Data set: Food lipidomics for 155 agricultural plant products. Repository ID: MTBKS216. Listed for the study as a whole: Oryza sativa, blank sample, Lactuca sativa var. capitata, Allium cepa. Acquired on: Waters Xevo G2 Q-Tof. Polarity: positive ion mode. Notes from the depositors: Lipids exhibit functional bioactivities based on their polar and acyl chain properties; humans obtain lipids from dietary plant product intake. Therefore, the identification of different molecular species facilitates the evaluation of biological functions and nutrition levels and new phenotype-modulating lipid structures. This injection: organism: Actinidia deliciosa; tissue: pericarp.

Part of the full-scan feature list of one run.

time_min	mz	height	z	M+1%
2.97	997.746	1.8e3	-	-
2.97	393.351	1.7e3	1	27
2.97	808.563	1.7e3	1	23
2.98	191.180	1.1e4	1	16
2.98	516.404	4.9e3	-	-
2.98	249.187	1.9e3	-	-
2.98	1019.729	1.4e3	-	-
2.98	813.518	1.3e3	-	-
3.00	624.449	1.5e3	-	-
3.01	625.447	1.1e3	-	-
3.03	451.341	3.1e3	-	-
3.09	325.309	3.9e3	-	-
3.09	342.338	1.1e3	-	-
3.12	600.416	4.9e3	-	-
3.12	601.423	4.0e3	1	41
3.13	391.283	2.4e4	1	29
3.13	149.024	8.6e3	-	-
3.13	450.356	2.2e3	-	-
3.13	413.263	1.3e3	-	-
3.13	167.034	4.7e3	1	9
3.13	279.159	4.1e3	-	-
3.14	788.540	1.4e3	-	-
3.16	772.543	2.3e3	1	35
3.16	451.375	1.2e3	1	33
3.17	371.315	3.0e3	1	30
3.18	427.357	6.2e3	-	-
3.18	429.371	1.6e3	1	33
3.18	338.342	1.1e3	-	-
3.21	814.558	1.2e3	-	-
3.21	567.429	1.1e3	-	-
3.21	856.524	4.5e3	1	56
3.22	872.526	2.5e3	1	50
3.22	435.342	2.9e3	1	35
3.22	855.513	1.5e3	-	-
3.22	435.347	3.1e3	1	34
3.22	595.473	1.7e3	1	54
3.22	436.343	1.1e3	1	19
3.23	855.502	1.7e3	-	-
3.23	798.570	1.6e3	1	18
3.23	750.555	1.4e3	-	-
